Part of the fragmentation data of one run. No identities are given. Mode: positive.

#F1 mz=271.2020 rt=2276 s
m/z intensité
89.9087 4
159.0651 74
160.0532 3
173.1064 6
187.1758 7
196.8427 11
215.1137 100
215.7713 16
238.8723 3
241.1753 7
262.7858 4

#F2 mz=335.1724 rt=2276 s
m/z intensité
159.0781 2
193.0384 1
205.0385 1
215.1400 3
223.0486 11
243.1710 8
265.1316 2
271.2018 7
277.1316 2
279.1106 13
281.1261 1
283.1418 7
295.1417 5
335.1725 100

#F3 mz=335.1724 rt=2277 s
m/z intensité
159.0714 2
193.1026 4
204.9589 5
213.1674 11
215.0704 8
223.0257 29
231.2234 3
243.1155 46
271.1988 44
277.0667 16
279.0320 100
281.0927 6
283.1032 4
305.3439 2

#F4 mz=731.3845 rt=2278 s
m/z intensité
111.0542 12
111.0903 23
120.0011 4
167.0342 4
184.0705 100
185.0731 10
233.8221 4
363.0524 5
418.2936 4
453.1039 4
527.9772 4
643.2839 25

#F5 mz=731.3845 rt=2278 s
m/z intensité
184.1192 100
185.0585 51
261.2671 74
276.8063 64
324.1159 64
339.7695 42
386.3120 78
528.0436 69
551.0176 55
636.6398 52
637.5870 46
644.6929 96
658.0775 43
703.2877 53

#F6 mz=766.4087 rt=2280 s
m/z intensité
128.1053 100
146.1154 49
184.0707 56
197.7661 2
356.3364 2
452.4198 2
453.1008 3
455.1123 2
587.1907 2
683.2431 3

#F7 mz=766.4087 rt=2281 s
m/z intensité
312.7899 43
443.9106 100
466.2364 17
484.2730 21
497.0098 21
512.1766 20
514.8613 22
603.8972 16
668.6920 45
681.0852 17
739.1926 27
747.2108 45
748.6150 39
758.1664 26

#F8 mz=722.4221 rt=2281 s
m/z intensité
100.1108 80
101.1142 26
102.0655 3
102.0900 60
102.1264 46
184.0705 100
185.0743 12
186.0742 3
565.2298 2
621.3054 3
623.3046 4
661.4554 3

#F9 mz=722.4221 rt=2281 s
m/z intensité
335.1277 21
467.1056 33
476.2539 25
504.3120 46
566.3735 28
627.2358 24
648.4818 38
659.4528 27
662.6028 28
663.3274 100
686.2272 28
690.7988 38
704.4449 28
714.1838 59

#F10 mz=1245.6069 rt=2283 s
m/z intensité
478.3710 25
549.9662 24
708.2479 17
731.0611 25
874.8392 18
926.5621 20
1045.1855 24
1118.9034 14
1138.8234 37
1201.8320 21
1206.1797 79
1226.7964 46
1227.5023 100
1229.6959 41

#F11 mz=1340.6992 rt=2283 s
m/z intensité
386.2785 5
669.4521 4
719.3397 100
720.3279 65
721.0610 9
982.3870 4
1023.7230 7
1163.3737 5
1236.6117 5
1249.6016 4
1293.7048 6
1295.9242 5
1318.7587 8
1322.6702 4

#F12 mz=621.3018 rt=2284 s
m/z intensité
159.0781 4
213.1605 4
215.1398 11
223.0485 14
243.1708 3
271.2018 20
279.1106 20
335.1725 12
377.0861 4
433.1480 25
453.1164 18
509.1776 37
565.2397 5
621.3013 100

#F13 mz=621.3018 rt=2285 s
m/z intensité
215.1129 4
241.1732 8
271.1931 13
279.0820 5
335.1559 18
433.1671 9
453.1468 4
509.2231 40
565.2623 100
565.9590 4

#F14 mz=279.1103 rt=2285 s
m/z intensité
193.0146 3
205.1046 14
215.1442 16
222.9772 100
224.0650 3
227.1095 4
233.8285 2
261.0929 7

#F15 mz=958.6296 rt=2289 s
m/z intensité
241.2490 74
468.3874 100
589.6603 86
630.4961 47
698.6746 55
703.3943 64
822.3431 71
839.3999 46
869.5823 67
877.4244 41
900.5386 65
929.2119 41
940.8635 54
949.9545 98

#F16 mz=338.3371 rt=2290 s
m/z intensité
83.9077 15
123.0761 31
142.1389 21
164.2046 35
195.2504 66
198.2522 39
208.1886 35
211.1058 100
226.2813 85
233.1251 44
254.2704 54
281.2664 76
298.8783 61

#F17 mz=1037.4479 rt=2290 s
m/z intensité
558.5465 50
619.3448 62
643.3082 67
650.6885 59
671.0446 44
685.4005 46
726.9519 60
860.0566 94
963.7977 92
977.5333 64
980.4337 54
991.0083 100
1001.8197 60
1004.9916 75

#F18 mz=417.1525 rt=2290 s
m/z intensité
91.0530 7
117.0085 12
147.0185 26
147.1147 95
161.1302 11
165.0287 21
210.9887 8
215.1398 12
223.0484 16
228.9991 87
279.1104 8
305.0296 13
361.0914 25
417.1531 100

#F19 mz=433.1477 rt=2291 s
m/z intensité
98.9830 4
147.1148 10
151.0134 1
161.1304 1
163.0132 2
189.1611 2
215.1399 2
223.0486 3
226.9836 1
244.9940 21
279.1107 4
321.0244 9
377.0866 14
433.1480 100

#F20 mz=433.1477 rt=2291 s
m/z intensité
147.0975 3
187.1017 5
189.0819 4
193.0700 5
215.1778 9
223.0455 18
244.9895 22
271.2084 3
279.1506 48
321.0616 36
335.3418 7
347.1800 3
377.0087 100
377.8647 15

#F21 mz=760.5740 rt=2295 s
m/z intensité
184.0257 100
184.8821 4
341.8477 3
494.4715 2
496.5555 3
561.4404 3
620.2036 3
675.9312 3
702.5477 2
704.5137 3
742.5884 13
743.7681 3

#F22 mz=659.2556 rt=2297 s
m/z intensité
265.3033 49
277.2576 21
283.2759 25
321.3682 100
384.3139 37
385.2434 59
406.3485 21
468.2108 40
469.4425 67
471.3628 35
585.6984 30
596.0308 23
641.5823 85
642.8218 34

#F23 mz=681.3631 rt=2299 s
m/z intensité
369.1711 4
442.5234 3
469.3919 3
496.7420 4
565.4068 3
593.2404 4
620.7532 4
621.3782 100
622.3409 31
648.5736 4
650.9584 4
662.7336 4
663.5297 24
665.0797 5

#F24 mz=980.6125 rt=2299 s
m/z intensité
638.6844 13
643.5175 100
859.8696 15
903.7460 18
919.9204 28
922.1998 14
923.2977 15
944.7206 17
945.4363 34
948.7792 27
961.4094 21
962.4272 19
964.3018 20
980.6036 45

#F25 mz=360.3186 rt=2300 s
m/z intensité
91.0531 26
117.1108 6
119.0839 27
161.1059 5
230.1264 6
268.2955 27
292.0555 6
360.3217 100

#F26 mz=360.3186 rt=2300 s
m/z intensité
83.0815 2
147.0568 11
159.0127 7
211.0339 9
213.1678 5
215.1385 10
223.0728 13
228.9655 6
242.7483 6
246.9797 3
279.0513 9
305.0316 100
343.1722 4

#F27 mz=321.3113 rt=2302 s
m/z intensité
95.0844 10
97.1000 12
109.0998 9
111.1154 9
121.0996 4
123.1152 6
125.1307 2
135.1150 5
137.1306 3
149.1304 4
163.1459 3
223.0485 4
303.3006 18
321.3107 100

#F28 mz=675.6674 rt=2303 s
m/z intensité
228.1608 14
404.9949 21
419.2721 20
493.2369 37
499.4661 28
589.3177 38
593.0604 15
619.3321 20
620.3036 16
629.1897 56
631.3900 23
643.9025 33
646.6461 39
658.3889 100

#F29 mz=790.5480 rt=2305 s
m/z intensité
184.0456 17
370.3718 28
435.2732 38
505.2173 32
506.2437 27
572.3806 22
605.6100 95
607.5023 28
642.5503 18
667.3105 23
704.7035 18
731.4326 100
747.9592 33
772.5509 30

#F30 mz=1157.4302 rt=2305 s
m/z intensité
481.0713 7
669.1866 3
683.2193 9
684.2250 17
685.2211 100
1101.3683 23

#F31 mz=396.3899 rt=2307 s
m/z intensité
141.0682 3
143.0832 4
147.0188 4
159.0781 12
175.0126 6
183.0175 2
195.0533 3
205.0388 6
211.0480 2
223.0484 100
239.0432 4
241.0588 37
303.0141 2

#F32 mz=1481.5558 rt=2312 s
m/z intensité
710.5103 33
737.6353 44
1076.6520 33
1192.0431 40
1251.8295 33
1386.0391 70
1393.9238 64
1420.8573 39
1429.4247 100
1431.3761 34
1444.4366 71
1445.7852 46
1446.9574 58
1462.9802 72

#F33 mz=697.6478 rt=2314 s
m/z intensité
473.5030 7
509.2876 5
577.4179 11
599.4814 100
610.1592 6
637.5610 14
638.6303 16
641.1213 31
653.3667 12
655.5318 11
656.1412 5
679.4334 42
680.4716 50
688.3690 8

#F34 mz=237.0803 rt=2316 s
m/z intensité
116.9666 80
134.9769 10
152.9872 3
195.0335 100
223.0608 2
237.0764 79

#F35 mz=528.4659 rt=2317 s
m/z intensité
111.9210 80
134.8443 57
166.1353 63
185.9959 70
272.0276 59
272.0446 58
441.2814 100
471.0555 73

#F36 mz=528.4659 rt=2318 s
m/z intensité
382.2361 12
411.3131 15
443.1944 25
443.9802 22
465.4512 12
468.2700 27
468.9923 12
470.3481 22
471.1896 22
501.0337 14
510.3951 83
511.4138 100
519.5748 16
520.2933 16

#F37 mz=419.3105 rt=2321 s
m/z intensité
71.0986 5
85.0831 12
127.0993 61
148.9798 3
261.1435 4
275.0852 100
289.1231 5
293.1428 27

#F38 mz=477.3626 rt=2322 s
m/z intensité
277.2985 13
290.9041 10
301.3083 16
358.6946 19
370.7630 9
373.2393 9
376.4195 12
404.1172 10
416.4036 13
417.3137 11
459.3974 76
460.2757 100
468.7598 12
473.2832 10

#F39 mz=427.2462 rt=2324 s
m/z intensité
111.0426 12
194.9932 23
197.0088 16
210.9878 26
213.0034 14
214.9826 11
228.9981 34
263.0548 20
265.0704 31
279.0498 15
279.0860 16
281.0653 20
297.0599 11
427.2454 100

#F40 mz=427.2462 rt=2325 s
m/z intensité
111.1307 2
129.0286 12
141.1219 3
179.0555 25
247.0090 35
261.0395 30
263.0555 3
269.1653 100
287.2139 28
315.2664 3
329.1140 40
330.2231 3
409.3093 11
410.2533 5

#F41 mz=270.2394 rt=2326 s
m/z intensité
158.1518 2
179.0332 1
181.0312 1
211.9098 1
229.9205 14
239.9159 4
270.2391 100

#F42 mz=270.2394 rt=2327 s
m/z intensité
123.1531 8
185.1232 14
186.1148 8
206.9326 13
207.8531 8
211.1831 13
212.1775 12
215.1288 5
224.1995 9
228.2250 7
235.2503 17
242.2725 9
252.1552 90
253.2379 100

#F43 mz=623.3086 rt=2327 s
m/z intensité
147.1145 2
184.0704 2
216.1428 2
271.2013 2
272.2050 2
273.2086 2
280.1136 2
378.0896 1
433.1474 4
434.1508 10
435.1529 11
510.1812 1
511.1827 3
623.3074 100

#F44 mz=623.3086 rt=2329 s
m/z intensité
242.2431 5
243.2030 4
272.2142 6
273.1645 7
335.2126 7
336.2000 9
337.1039 12
433.1641 4
434.0900 12
435.2109 16
510.2223 16
511.2473 33
566.2226 27
567.2639 100

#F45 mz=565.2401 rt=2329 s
m/z intensité
159.0782 14
215.1399 44
223.0485 83
241.0594 10
243.1708 11
271.2017 54
279.1106 73
335.1727 26
377.0874 17
397.0543 13
424.3809 19
453.1162 61
509.1781 100
565.2393 46

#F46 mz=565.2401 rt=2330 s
m/z intensité
215.1130 6
241.2090 5
271.2014 7
279.1872 5
335.1439 17
371.0874 6
424.3649 10
453.1863 9
504.7045 3
509.1666 100
509.8647 3
546.5177 13
547.3875 39
548.3758 7

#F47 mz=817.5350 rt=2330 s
m/z intensité
120.9648 18
163.1096 21
184.0706 93
185.0742 13
219.1711 100
283.0150 6
337.2700 14
339.2847 10
361.2697 7
381.2316 7
383.2514 6
457.2266 7
479.2100 9
481.2241 9

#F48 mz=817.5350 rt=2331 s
m/z intensité
219.1541 9
381.2635 4
457.2779 21
459.3467 18
479.2673 15
481.2756 27
576.3374 71
630.8147 5
632.3228 100
688.3717 30
758.5536 13
781.4758 6
799.5793 28
800.7029 6

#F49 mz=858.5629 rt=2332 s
m/z intensité
183.9949 46
673.6620 72
691.5430 10
771.5472 100
772.6729 10
798.7419 23
799.7649 22
802.4531 15
812.5497 9
815.2472 23
836.1772 10
839.8297 10
840.8015 53
841.6116 12

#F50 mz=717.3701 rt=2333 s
m/z intensité
109.0985 2
120.9638 2
133.0842 4
161.0934 6
163.1094 14
177.0883 9
179.1038 7
184.0705 67
185.0746 3
217.1554 25
219.1710 100
220.0954 3
313.2685 3
482.1846 6

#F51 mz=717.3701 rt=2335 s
m/z intensité
184.0530 24
217.0507 77
219.1669 52
482.3097 77
522.3739 60
619.5376 33
633.1232 24
644.3610 54
656.9565 26
681.2598 23
682.4644 29
699.0944 62
699.7166 100
700.5142 71

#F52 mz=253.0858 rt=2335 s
m/z intensité
108.9252 44
109.1004 8
116.9666 32
126.9358 8
132.9610 15
150.9539 13
168.9818 100
193.0001 16
195.0331 32
196.1676 7
211.0270 10
229.9205 32
235.1999 8
239.9158 9

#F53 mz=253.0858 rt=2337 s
m/z intensité
137.0815 9
150.9649 5
169.0275 8
179.1637 3
193.0078 53
194.9751 97
196.9920 6
207.1858 11
209.1049 3
210.9515 86
217.1342 19
225.0859 4
235.1289 100
236.0494 6

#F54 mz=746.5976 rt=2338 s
m/z intensité
183.9820 100
185.0236 4
547.4362 10
605.6309 17
631.4615 4
686.5493 3
687.6356 10
688.5909 3
702.2832 3
703.4683 5
711.2634 4
728.1057 5
728.8102 8
729.6731 7

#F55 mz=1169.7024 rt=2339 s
m/z intensité
639.6754 11
681.3630 16
768.8032 14
865.5649 23
887.2686 16
891.4178 14
930.6272 11
957.2952 11
1031.4725 14
1084.7023 22
1113.7649 13
1149.3254 16
1151.3459 16
1169.6969 100

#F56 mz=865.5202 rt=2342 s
m/z intensité
105.1429 6
132.0457 6
183.1356 10
184.0701 14
199.2174 6
219.1712 100
250.8803 6
366.1635 17
394.4584 5
562.6869 5
666.1853 6
717.8325 6
786.5562 6
841.6202 6

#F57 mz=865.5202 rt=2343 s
m/z intensité
219.0891 28
493.8628 21
584.4625 40
690.5007 100
745.9233 21
746.5264 89
761.4111 25
780.4333 94
781.2889 33
802.4637 79
805.4789 20
806.7626 54
847.0874 53
847.8521 55

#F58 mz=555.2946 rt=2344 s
m/z intensité
387.1088 14
443.1706 100
499.2322 49
555.2958 2

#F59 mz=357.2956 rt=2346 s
m/z intensité
115.0374 52
227.9216 13
240.1804 3
267.9641 33
279.9558 4
285.0070 3
287.0039 8
296.9781 3
298.8460 5
316.8537 100
317.8565 6
326.8482 18
339.0078 4
339.2273 4

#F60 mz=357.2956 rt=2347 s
m/z intensité
112.9973 13
115.0205 37
133.0526 21
226.9682 22
245.1660 100
265.2354 3
297.2657 5
298.9881 4
311.2376 4
314.1018 4
315.9498 3
322.3227 4
339.2502 32
340.1618 9

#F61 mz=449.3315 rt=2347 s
m/z intensité
107.0841 42
109.0752 79
111.9204 62
140.1524 38
260.9917 49
285.0953 42
354.1368 49
358.8932 65
393.0833 69
409.7871 100

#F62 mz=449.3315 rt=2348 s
m/z intensité
207.1410 15
243.1043 17
313.3306 11
367.1420 13
386.1727 14
389.0499 45
389.9874 37
391.4479 16
393.1334 75
407.2696 11
414.3691 16
430.6635 13
431.3066 100
432.3105 44

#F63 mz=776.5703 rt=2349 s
m/z intensité
184.0708 40
575.6178 4
591.4889 17
672.6979 4
691.4768 4
715.7662 3
716.4794 9
717.4706 3
724.5430 3
733.5616 3
744.7056 3
758.5504 100
759.3149 11
767.0969 5

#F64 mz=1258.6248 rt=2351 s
m/z intensité
496.4874 27
747.3774 26
812.5238 38
893.7643 100
933.1832 28
943.5597 36
949.8737 39
1016.5326 55
1110.6362 62
1138.6373 33
1215.0513 33
1223.3463 44
1233.8893 42
1240.9620 41

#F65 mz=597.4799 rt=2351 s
m/z intensité
91.0530 34
93.0687 21
95.0844 39
97.1000 17
105.0685 18
109.0999 21
119.0837 41
121.0995 49
123.1149 18
133.0992 22
135.1149 38
203.1763 17
311.2538 100
597.4771 26

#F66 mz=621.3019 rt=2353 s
m/z intensité
215.0824 3
241.1639 7
271.2000 14
279.1371 5
335.1597 20
433.1755 9
453.1186 4
509.1970 35
565.2722 100
565.8901 4

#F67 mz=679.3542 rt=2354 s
m/z intensité
184.0299 19
321.2943 5
401.4949 5
441.3992 5
489.5845 5
507.2367 8
593.8734 5
603.5134 5
607.9671 5
619.5227 6
637.4562 9
661.0233 17
661.6473 100
662.5933 51

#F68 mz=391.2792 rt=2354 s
m/z intensité
113.0690 25
148.9361 80
167.0199 15
251.0403 3
261.0801 19
279.0948 100
373.2129 5

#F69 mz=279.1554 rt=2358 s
m/z intensité
139.1108 4
148.9831 24
153.1088 4
167.0531 9
169.1521 4
203.9023 5
205.0971 100
219.1808 6
221.0682 4
223.1911 9
233.1816 5
247.1902 6
251.1214 10
261.1845 27

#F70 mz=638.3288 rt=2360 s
m/z intensité
415.2337 7
433.1734 7
499.1989 9
517.4011 7
519.0270 11
579.6389 8
580.7173 7
581.3472 8
582.4069 16
583.3606 100
595.0559 13
621.4418 50
622.4537 77
630.6674 14

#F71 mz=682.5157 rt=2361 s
m/z intensité
95.0844 4
109.0997 37
119.0840 4
121.0994 3
135.1149 3
137.0943 4
155.1045 30
173.1146 8
229.1402 2
264.2645 3
265.2488 9
383.2377 71
493.3815 100

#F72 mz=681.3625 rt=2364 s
m/z intensité
483.3776 36
595.9691 26
596.9320 22
620.7948 23
621.4144 74
622.8902 29
623.6755 19
625.5186 19
627.0908 33
637.3018 56
644.6888 18
645.4606 29
663.2372 100
664.2842 59

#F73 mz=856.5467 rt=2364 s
m/z intensité
124.9979 4
184.0705 100
283.0146 12
284.0172 2
463.2137 3
465.2280 5
485.1934 3
769.4614 13

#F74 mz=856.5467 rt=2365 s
m/z intensité
184.0669 39
282.9886 32
572.3441 13
574.5658 16
596.4275 55
618.2876 9
671.7314 13
769.5814 100
771.6990 13
796.5275 12
797.5836 18
798.7290 19
813.4388 16
838.4900 18

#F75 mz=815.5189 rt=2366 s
m/z intensité
459.2799 84
461.3102 87
463.2545 100
477.3851 19
487.2842 15
658.3666 16
727.7576 15
730.2677 14
757.5164 16
758.6436 14
772.6927 13
797.3866 48
798.0902 44
802.2219 15

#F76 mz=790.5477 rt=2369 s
m/z intensité
184.0187 17
385.4258 6
468.1975 6
591.1921 6
605.5452 100
644.9397 6
695.1909 8
701.5558 5
729.3270 5
731.5027 14
746.4926 8
772.4913 29
773.6340 17
781.1234 4

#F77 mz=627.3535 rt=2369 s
m/z intensité
91.0527 11
117.0683 100
193.0991 8
341.2990 8
341.8386 6
348.8682 11
353.0363 8
366.8796 13
374.8437 6
450.9711 53
519.0756 5
532.5396 5
533.0040 5
540.8887 6

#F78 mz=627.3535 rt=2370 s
m/z intensité
193.0435 7
221.0922 22
325.1944 14
341.3359 35
429.3189 26
489.6607 5
505.2461 100
539.3188 6
542.0750 7
549.4468 7
583.4485 10
585.0835 5
609.3414 17
610.4774 7

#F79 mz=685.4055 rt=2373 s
m/z intensité
135.0789 8
149.0426 27
184.0705 100
185.0741 12
221.0807 18
225.0391 18
285.0051 12
286.0019 9
341.0117 19
342.0137 12
356.0663 13
359.0230 32
360.0223 24
669.1869 19

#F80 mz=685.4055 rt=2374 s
m/z intensité
184.0571 15
342.0810 8
355.1111 29
356.2287 12
384.4391 7
429.1902 59
430.1211 100
496.4436 9
565.8154 6
600.1602 7
627.0565 9
649.0959 7
667.5136 22
668.4343 15

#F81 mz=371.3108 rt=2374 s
m/z intensité
111.0425 4
116.9664 14
118.9820 2
129.0528 4
159.0125 3
192.8947 3
195.0330 100
268.9459 8
310.9920 9
329.0023 10
353.0390 4

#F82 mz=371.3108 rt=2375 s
m/z intensité
128.9695 23
147.0280 20
195.0620 6
241.1306 27
259.1677 100
268.3038 3
295.0641 5
311.0561 5
313.1957 2
329.0138 29
353.1719 16
354.1038 6
355.0771 28
363.0059 3

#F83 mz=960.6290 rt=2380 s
m/z intensité
463.3363 18
603.4199 15
617.3205 16
643.0680 16
651.4357 16
698.4335 19
793.6868 27
798.5309 19
835.3093 18
838.5664 41
840.6613 19
942.4916 100
943.4740 49
951.0322 35

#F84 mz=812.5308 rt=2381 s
m/z intensité
207.9717 87
454.2809 12
605.6832 100
627.5824 61
629.5458 10
714.5940 49
725.6255 96
738.5137 9
753.4971 17
756.3081 11
776.6947 11
791.1359 9
794.6843 39
795.5604 8

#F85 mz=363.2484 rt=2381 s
m/z intensité
95.0845 18
97.9488 5
109.0997 20
112.1178 6
121.0987 6
123.1153 15
149.0213 100
149.1311 9
182.1033 7
222.9734 9
231.9173 12
251.0438 12
309.2413 6
322.8484 15

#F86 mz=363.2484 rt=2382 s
m/z intensité
99.0794 25
137.0699 3
149.0101 14
177.2091 3
195.1236 3
245.8323 5
247.0982 100
265.1864 21
302.9985 9
305.0786 3
307.2544 5
327.2133 4
345.2450 25
346.1578 5

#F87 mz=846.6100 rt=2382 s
m/z intensité
92.0791 5
99.0564 5
106.8832 5
124.1106 5
147.8872 5
184.0704 100
193.9581 5
223.1073 6
236.0794 6
264.2676 8
265.2648 6
338.9135 5
601.6025 5
663.4850 18

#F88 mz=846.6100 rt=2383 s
m/z intensité
484.3168 13
510.5811 8
527.2710 7
562.3845 11
564.3448 14
639.8254 8
661.7215 100
748.8593 8
759.6917 17
762.2810 6
787.6721 49
803.5665 7
828.6060 45
830.5695 7

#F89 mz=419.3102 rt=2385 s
m/z intensité
85.0639 10
113.1206 3
127.0569 52
141.0573 4
148.9065 8
261.1818 7
275.0386 100
289.1380 6
293.1019 37
401.2348 3

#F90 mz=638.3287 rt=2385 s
m/z intensité
128.9468 2
157.9150 2
263.8864 2
304.1583 3
311.2893 3
371.9167 2
393.0806 12
394.0838 9
438.2533 3
525.1694 9
526.1756 33
556.4826 2
581.2331 16
582.2374 100

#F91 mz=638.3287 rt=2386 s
m/z intensité
553.0963 3
564.8075 3
577.9841 2
579.3605 2
580.6625 5
581.4076 16
582.2880 100
583.2963 4
620.4658 4
621.3146 48

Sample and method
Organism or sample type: Homo sapiens
Instrument: LTQ Orbitrap Velos
Study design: Human Calu-3 lung cells were infected with pandemic H1N1 influenza virus (Cal04) or mock-infected, and lipids were profiled over a time course. Five biological replicates per condition and time point were collected.
Sample: strain: Calu-3; extract: MPLEx chloroform/methanol, organic phase (lipids); method: lipidomics LC-MS/MS, positive mode, C18 column, LTQ Orbitrap Velos; treatment: pandemic H1N1 influenza virus (Cal04); time: 36 h; material: cultured lung cells, lipid extract
Title: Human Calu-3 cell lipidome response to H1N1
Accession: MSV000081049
